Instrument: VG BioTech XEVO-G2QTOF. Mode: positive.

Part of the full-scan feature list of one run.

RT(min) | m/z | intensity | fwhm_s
0.61 | 128.950 | 6.3e2 | 7
0.74 | 110.008 | 4.6e4 | 5
0.74 | 223.988 | 2.1e4 | 5
0.74 | 200.973 | 2.1e4 | 5
0.74 | 128.018 | 1.9e4 | 5
0.74 | 151.034 | 1.4e4 | 6
0.74 | 111.009 | 7.9e3 | 5
0.74 | 112.006 | 7.6e3 | 5
0.74 | 202.970 | 7.4e3 | 5
0.74 | 224.990 | 6.9e3 | 5
0.74 | 201.974 | 5.8e3 | 5
0.74 | 132.997 | 4.2e3 | 5
0.74 | 114.987 | 3.5e3 | 5
0.74 | 125.986 | 3.3e3 | 5
0.74 | 86.992 | 2.8e3 | 5
0.74 | 183.962 | 2.4e3 | 5
0.74 | 216.950 | 2.4e3 | 5
0.74 | 268.948 | 2.3e3 | 5
0.74 | 156.013 | 2.2e3 | 6
0.74 | 105.002 | 2.0e3 | 5
0.74 | 269.948 | 1.2e3 | 5
0.74 | 68.981 | 9.2e2 | 4
0.74 | 73.531 | 7.6e2 | 5
0.74 | 134.995 | 7.6e2 | 5
0.85 | 212.844 | 1.2e4 | 3
0.85 | 104.106 | 6.0e3 | 3
0.85 | 176.091 | 4.4e3 | 4
0.85 | 214.841 | 2.9e3 | 3
0.85 | 158.079 | 6.7e2 | 5
0.86 | 130.049 | 1.9e4 | 4
0.86 | 160.096 | 1.2e4 | 5
0.86 | 147.076 | 1.0e4 | 4
0.86 | 173.127 | 3.9e3 | 6
0.86 | 84.044 | 1.3e3 | 4
0.86 | 134.044 | 1.1e3 | 5
0.88 | 148.059 | 1.1e4 | 5
0.88 | 118.085 | 2.0e3 | 4
0.88 | 102.054 | 1.2e3 | 4
0.92 | 138.054 | 1.3e4 | 4
0.92 | 98.984 | 2.4e3 | 7
0.93 | 246.061 | 6.2e3 | 4
0.93 | 116.070 | 5.7e3 | 5
0.93 | 263.016 | 3.4e3 | 6
0.93 | 286.092 | 2.9e3 | 3
0.93 | 228.050 | 2.6e3 | 4
0.93 | 174.039 | 2.2e3 | 4
0.93 | 146.117 | 9.8e2 | 5
0.93 | 95.048 | 9.1e2 | 5
0.93 | 161.094 | 7.1e2 | 6
0.93 | 490.183 | 6.3e2 | 7
0.93 | 128.106 | 5.9e2 | 5
0.95 | 381.080 | 3.0e4 | 6
0.95 | 132.138 | 9.2e3 | 4
0.95 | 193.071 | 6.7e3 | 4
0.95 | 127.039 | 3.9e3 | 5
0.95 | 543.134 | 3.2e3 | 4
0.95 | 129.054 | 2.8e3 | 4
0.95 | 139.039 | 2.5e3 | 4
0.95 | 157.050 | 2.5e3 | 4
0.95 | 325.113 | 2.4e3 | 3
0.95 | 111.044 | 2.3e3 | 4
0.95 | 145.049 | 1.9e3 | 5
0.95 | 124.038 | 1.9e3 | 4
0.95 | 175.107 | 1.9e3 | 7
0.95 | 142.122 | 1.9e3 | 4
0.95 | 147.066 | 1.7e3 | 5
0.95 | 136.075 | 1.5e3 | 3
0.95 | 204.086 | 1.4e3 | 5
0.95 | 85.028 | 1.4e3 | 4
0.95 | 97.028 | 1.1e3 | 4
0.95 | 163.060 | 1.0e3 | 6
0.95 | 225.015 | 1.0e3 | 5
0.95 | 441.102 | 1.0e3 | 4
0.95 | 351.069 | 1.0e3 | 6
0.95 | 69.033 | 9.7e2 | 4
0.95 | 115.039 | 9.2e2 | 5
0.95 | 153.076 | 7.9e2 | 5
0.95 | 256.085 | 7.6e2 | 4
0.95 | 396.035 | 6.2e2 | 5
0.95 | 206.103 | 6.0e2 | 6
0.95 | 686.248 | 6.0e2 | 4
0.97 | 130.122 | 4.2e3 | 5
0.97 | 229.155 | 2.2e3 | 5
0.97 | 174.076 | 1.8e3 | 4
0.97 | 337.091 | 1.4e3 | 5
0.97 | 335.075 | 1.2e3 | 8
0.97 | 144.101 | 1.0e3 | 9
0.97 | 332.136 | 8.8e2 | 5
0.97 | 241.155 | 6.7e2 | 4
0.97 | 307.099 | 6.4e2 | 6
0.97 | 664.114 | 6.0e2 | 4
0.99 | 118.086 | 1.5e3 | 4
1.00 | 277.032 | 7.1e2 | 8
1.07 | 405.010 | 7.0e2 | 10
1.09 | 160.060 | 1.4e3 | 5
1.09 | 189.040 | 1.1e3 | 15
1.10 | 157.013 | 7.4e2 | 7
1.12 | 198.148 | 6.9e2 | 6
1.19 | 118.085 | 8.0e2 | 4
1.19 | 174.076 | 8.7e2 | 4
1.20 | 188.091 | 6.1e2 | 5
1.24 | 130.122 | 3.7e3 | 4
1.24 | 146.117 | 6.5e2 | 4
1.24 | 146.092 | 6.3e2 | 3
1.29 | 132.138 | 8.7e3 | 3
1.29 | 160.097 | 6.7e2 | 3
1.29 | 160.060 | 5.9e2 | 3
1.33 | 150.058 | 6.1e2 | 4
1.44 | 229.154 | 1.0e3 | 9
1.45 | 172.096 | 8.0e2 | 6
1.47 | 198.148 | 6.0e2 | 7
1.49 | 129.017 | 1.1e3 | 8
1.51 | 139.002 | 7.1e2 | 9
1.51 | 188.091 | 7.2e2 | 6
1.54 | 130.965 | 7.1e2 | 3
1.56 | 229.153 | 6.8e2 | 3
1.56 | 188.091 | 7.9e2 | 7
1.64 | 344.091 | 5.9e2 | 5
1.64 | 130.049 | 1.4e3 | 15
1.66 | 344.090 | 7.0e2 | 4
1.66 | 158.002 | 6.6e2 | 9
1.67 | 141.958 | 9.7e2 | 14
1.73 | 190.073 | 6.1e2 | 2
1.74 | 332.133 | 2.7e3 | 5
1.75 | 198.149 | 2.1e3 | 6
1.76 | 182.081 | 1.4e3 | 6
1.80 | 165.053 | 6.9e2 | 6
1.81 | 406.207 | 1.0e3 | 4
1.81 | 420.223 | 7.0e2 | 5
1.82 | 121.064 | 5.0e4 | 6
1.82 | 138.091 | 1.0e4 | 6
1.83 | 241.155 | 1.5e3 | 14
1.87 | 237.085 | 9.5e2 | 3
1.88 | 132.101 | 4.8e3 | 5
1.88 | 237.089 | 8.6e2 | 5
1.89 | 86.096 | 1.1e3 | 10
1.90 | 188.128 | 7.3e2 | 4
1.93 | 202.180 | 3.5e3 | 5
1.96 | 229.155 | 2.8e3 | 6
1.96 | 346.113 | 6.0e2 | 4
1.97 | 265.155 | 6.6e2 | 3
1.98 | 197.082 | 1.3e3 | 5
1.98 | 237.086 | 1.1e3 | 3
1.99 | 291.085 | 6.7e2 | 4
2.02 | 203.082 | 1.5e3 | 3
2.02 | 221.091 | 1.3e3 | 3
2.02 | 175.087 | 7.6e2 | 3
2.02 | 212.092 | 6.9e2 | 3
2.02 | 124.039 | 6.2e2 | 2
2.05 | 151.075 | 1.1e4 | 4
2.05 | 168.102 | 4.2e3 | 4
2.05 | 303.084 | 1.1e3 | 5
2.05 | 432.221 | 9.4e2 | 4
2.05 | 306.097 | 6.6e2 | 4
2.08 | 172.060 | 6.5e2 | 4
2.13 | 281.113 | 6.2e2 | 4
2.13 | 182.118 | 7.7e2 | 3
2.15 | 605.237 | 1.8e3 | 6
2.17 | 163.038 | 1.1e4 | 6
2.17 | 411.067 | 8.2e2 | 5
2.17 | 355.102 | 3.9e3 | 4
2.17 | 370.244 | 1.3e3 | 3
2.17 | 353.085 | 6.4e2 | 6
2.17 | 467.045 | 6.2e2 | 4
2.18 | 371.097 | 6.5e2 | 4
2.19 | 193.071 | 9.7e2 | 8
2.20 | 400.147 | 1.5e3 | 6
2.23 | 251.139 | 2.7e4 | 4
2.23 | 234.113 | 7.8e2 | 4
2.24 | 308.198 | 1.4e3 | 10
2.24 | 373.115 | 8.1e2 | 6
2.28 | 121.065 | 1.0e3 | 4
2.29 | 166.086 | 1.4e4 | 4
2.29 | 120.080 | 7.4e3 | 4
2.29 | 454.647 | 1.1e3 | 7
2.31 | 137.061 | 6.3e2 | 3
2.31 | 197.080 | 8.7e2 | 5
2.31 | 413.193 | 6.9e2 | 3
2.31 | 168.065 | 6.3e2 | 5
2.32 | 188.035 | 8.3e2 | 6
2.32 | 283.170 | 7.5e2 | 4
2.33 | 188.038 | 1.3e3 | 4
2.33 | 283.164 | 6.7e2 | 5
2.34 | 603.220 | 2.9e3 | 4
2.36 | 158.961 | 1.4e3 | 42
2.37 | 382.185 | 1.1e3 | 5
2.38 | 278.608 | 1.3e3 | 5
2.38 | 385.113 | 6.8e2 | 3
2.41 | 220.117 | 3.1e3 | 4
2.41 | 155.033 | 8.9e2 | 4
2.43 | 250.129 | 2.6e3 | 6
2.44 | 251.138 | 2.3e5 | 5
2.44 | 234.112 | 6.9e3 | 5
2.44 | 249.123 | 5.3e3 | 7
2.44 | 163.038 | 4.3e3 | 5
2.45 | 501.269 | 1.8e3 | 4
2.46 | 203.136 | 6.2e2 | 6
2.52 | 219.050 | 5.9e2 | 7
2.53 | 235.143 | 2.1e3 | 6
2.55 | 206.044 | 7.4e3 | 4
2.56 | 195.064 | 9.9e2 | 6
2.57 | 281.098 | 1.3e3 | 3
2.58 | 335.108 | 1.4e3 | 4
2.58 | 342.212 | 9.1e2 | 3
2.58 | 484.203 | 6.2e2 | 7
2.58 | 213.076 | 5.8e2 | 3
2.59 | 454.645 | 1.1e3 | 6
2.59 | 139.038 | 6.1e2 | 3
2.60 | 984.348 | 9.8e2 | 5
2.60 | 207.100 | 7.5e2 | 4
2.62 | 603.214 | 1.3e3 | 6
2.62 | 792.293 | 1.0e3 | 5
2.65 | 603.221 | 2.0e3 | 5
2.65 | 258.131 | 1.0e3 | 5
2.66 | 517.134 | 1.7e3 | 6
2.66 | 660.257 | 8.2e2 | 3
2.66 | 178.048 | 7.6e2 | 6
2.67 | 709.198 | 9.0e3 | 5
2.67 | 355.102 | 3.2e3 | 4
2.67 | 515.117 | 2.5e3 | 10
2.67 | 705.165 | 7.4e2 | 4
2.69 | 163.038 | 4.9e3 | 5
2.69 | 242.138 | 3.5e3 | 5
2.69 | 142.086 | 1.2e3 | 5
2.69 | 710.224 | 6.0e2 | 4
2.70 | 265.154 | 2.0e4 | 7
2.70 | 177.054 | 1.7e3 | 7
2.70 | 165.054 | 8.1e2 | 4
2.72 | 235.143 | 2.0e3 | 6
2.72 | 147.043 | 9.7e2 | 5
2.74 | 448.193 | 4.0e3 | 6
2.74 | 132.043 | 6.6e2 | 5
2.77 | 346.131 | 1.1e3 | 7
2.79 | 660.169 | 1.8e3 | 8
2.79 | 658.155 | 8.5e2 | 6
2.80 | 188.070 | 2.0e4 | 4
2.80 | 205.097 | 1.1e4 | 4
2.80 | 345.135 | 7.6e2 | 8
2.80 | 721.247 | 7.1e2 | 3
2.80 | 146.058 | 6.9e2 | 4
2.80 | 327.123 | 6.8e2 | 7
2.82 | 565.242 | 1.2e3 | 3
2.83 | 181.085 | 1.5e3 | 4
2.83 | 137.058 | 6.5e2 | 8
2.85 | 487.125 | 5.9e2 | 8
2.86 | 709.198 | 9.2e3 | 5
2.86 | 708.194 | 1.3e3 | 9
2.86 | 295.059 | 8.5e2 | 12
2.86 | 447.115 | 6.5e2 | 8
2.87 | 707.182 | 3.3e3 | 21
2.87 | 691.189 | 2.5e3 | 7
2.91 | 705.167 | 9.7e2 | 9
2.92 | 265.154 | 4.2e4 | 5
2.92 | 177.054 | 2.5e3 | 6
2.94 | 242.138 | 8.4e3 | 6
2.94 | 627.157 | 3.9e3 | 4
2.94 | 142.086 | 1.6e3 | 6
2.94 | 224.128 | 8.3e2 | 6
2.95 | 207.101 | 2.1e3 | 4
2.95 | 189.090 | 6.8e2 | 7
2.97 | 822.312 | 9.5e2 | 4
2.97 | 516.123 | 6.2e2 | 12
2.97 | 833.142 | 6.0e2 | 5
3.00 | 660.179 | 6.2e2 | 5
3.04 | 235.074 | 2.3e3 | 5
3.04 | 594.256 | 8.4e2 | 7
3.04 | 120.044 | 7.4e2 | 6
3.04 | 138.055 | 6.4e2 | 5
3.04 | 579.205 | 6.0e2 | 5
3.07 | 163.038 | 2.0e5 | 5
3.07 | 355.102 | 9.5e4 | 5
3.07 | 559.111 | 1.3e4 | 5
3.07 | 145.028 | 2.0e3 | 5
3.07 | 181.049 | 2.0e3 | 8
3.07 | 337.092 | 1.9e3 | 5
3.07 | 400.160 | 1.9e3 | 4
3.07 | 736.159 | 1.1e3 | 5
3.07 | 515.110 | 6.8e2 | 8
3.07 | 913.215 | 5.8e2 | 4
3.09 | 353.088 | 1.8e3 | 13
3.09 | 169.049 | 1.1e3 | 8
3.09 | 1116.216 | 7.3e2 | 8
3.09 | 763.119 | 7.3e2 | 6
3.09 | 708.180 | 7.3e2 | 5
3.11 | 393.057 | 4.2e3 | 8
3.11 | 353.085 | 2.4e3 | 12
3.11 | 498.196 | 1.5e3 | 6
3.13 | 378.211 | 1.2e3 | 6
3.13 | 371.110 | 1.1e3 | 8
3.13 | 153.090 | 7.0e2 | 6
3.13 | 365.066 | 6.3e2 | 4
3.17 | 217.154 | 3.2e3 | 4
3.17 | 165.052 | 1.8e3 | 8
3.17 | 147.044 | 1.6e3 | 7
3.17 | 578.259 | 1.1e3 | 7
3.18 | 578.266 | 1.4e3 | 5
3.18 | 663.200 | 9.9e2 | 7
3.18 | 219.148 | 9.8e2 | 2
3.19 | 219.101 | 1.8e3 | 3
3.21 | 158.962 | 6.4e2 | 4
3.22 | 475.179 | 5.9e2 | 4
3.23 | 440.150 | 8.6e2 | 4
3.24 | 594.256 | 6.6e2 | 4
3.26 | 217.154 | 2.0e3 | 4
3.26 | 158.960 | 6.1e2 | 16
3.27 | 441.117 | 6.1e3 | 4
3.27 | 420.188 | 4.4e3 | 4
3.27 | 295.104 | 1.9e3 | 5
3.27 | 448.217 | 1.8e3 | 5
3.30 | 325.137 | 5.8e2 | 5
3.31 | 595.167 | 1.1e4 | 6
3.34 | 207.065 | 3.4e3 | 4
3.34 | 225.075 | 1.1e3 | 3
3.34 | 395.073 | 7.2e2 | 3
3.35 | 177.054 | 1.0e4 | 4
3.35 | 195.065 | 6.0e3 | 4
3.35 | 474.178 | 1.5e3 | 6
3.35 | 427.141 | 7.7e2 | 6
3.36 | 227.127 | 2.4e3 | 5
3.36 | 191.106 | 7.9e2 | 4
3.36 | 197.117 | 6.4e2 | 3
3.38 | 393.058 | 3.9e3 | 6
3.38 | 578.261 | 6.7e2 | 3
3.38 | 171.100 | 6.5e2 | 6
3.39 | 163.038 | 7.9e4 | 5
3.39 | 355.102 | 1.1e4 | 5
3.39 | 179.033 | 5.1e3 | 6
3.39 | 353.087 | 4.1e3 | 5
3.39 | 181.049 | 2.5e3 | 5
3.39 | 193.071 | 2.3e3 | 4
3.39 | 391.041 | 1.8e3 | 4
3.39 | 707.185 | 9.6e2 | 5
3.39 | 762.108 | 9.0e2 | 5
3.43 | 470.229 | 2.4e3 | 7
3.44 | 341.138 | 1.4e3 | 6
3.44 | 212.165 | 1.1e3 | 7
3.44 | 179.068 | 1.0e3 | 6
3.46 | 211.133 | 1.2e3 | 4
3.46 | 113.059 | 7.7e2 | 4
3.48 | 207.137 | 3.5e4 | 4
3.48 | 189.127 | 5.5e3 | 4
3.48 | 387.200 | 4.8e3 | 4
3.48 | 225.148 | 4.5e3 | 4
3.48 | 425.157 | 4.4e3 | 5
3.48 | 370.132 | 2.8e3 | 4
3.48 | 149.095 | 2.7e3 | 4
3.48 | 421.147 | 2.4e3 | 3
3.48 | 163.112 | 2.1e3 | 4
3.48 | 161.131 | 1.9e3 | 4
3.48 | 135.116 | 1.8e3 | 4
3.48 | 400.217 | 1.6e3 | 3
3.48 | 209.150 | 1.2e3 | 8
3.48 | 179.142 | 1.1e3 | 4
3.48 | 123.080 | 9.9e2 | 4
3.48 | 95.085 | 8.6e2 | 4
3.48 | 151.147 | 5.9e2 | 4
3.50 | 595.170 | 1.4e3 | 6
3.52 | 240.159 | 9.5e4 | 5
3.52 | 147.043 | 1.1e4 | 5
3.52 | 339.107 | 3.9e3 | 5
3.52 | 734.325 | 1.7e3 | 8
3.52 | 463.154 | 1.3e3 | 4
3.52 | 140.106 | 1.1e3 | 5
3.52 | 459.206 | 8.4e2 | 5
3.53 | 668.238 | 4.4e3 | 6
3.53 | 442.223 | 6.8e2 | 6
3.57 | 359.170 | 6.1e2 | 4
3.58 | 767.197 | 1.1e3 | 4
3.58 | 636.258 | 6.5e2 | 5
3.59 | 636.241 | 7.6e2 | 14
3.60 | 265.105 | 1.4e3 | 4
3.61 | 235.180 | 4.0e4 | 4
3.61 | 401.159 | 3.4e3 | 3
3.61 | 205.086 | 1.2e3 | 3
3.62 | 342.133 | 6.4e2 | 3
3.64 | 620.257 | 7.9e2 | 3
3.66 | 666.221 | 2.1e3 | 6
3.66 | 158.960 | 6.6e2 | 17
3.66 | 449.108 | 6.0e2 | 4
3.67 | 622.265 | 6.2e2 | 12
3.70 | 177.054 | 1.3e4 | 5
3.70 | 369.117 | 4.4e3 | 4
3.70 | 624.281 | 1.1e3 | 7
3.71 | 455.131 | 6.8e2 | 4
3.72 | 664.207 | 2.3e3 | 6
3.72 | 519.195 | 1.2e3 | 2
3.72 | 588.266 | 1.1e3 | 4
3.72 | 207.137 | 8.6e2 | 13
3.74 | 705.238 | 8.1e2 | 7
3.75 | 611.161 | 2.6e3 | 5
3.75 | 209.117 | 1.2e3 | 4
3.75 | 449.107 | 8.0e2 | 6
3.75 | 612.155 | 7.7e2 | 4
3.77 | 412.218 | 1.1e4 | 5
3.77 | 433.146 | 1.1e4 | 5
3.77 | 295.102 | 7.8e3 | 4
3.77 | 440.249 | 3.3e3 | 4
3.77 | 259.081 | 3.3e3 | 5
3.77 | 263.148 | 3.2e3 | 5
3.77 | 219.149 | 3.0e3 | 7
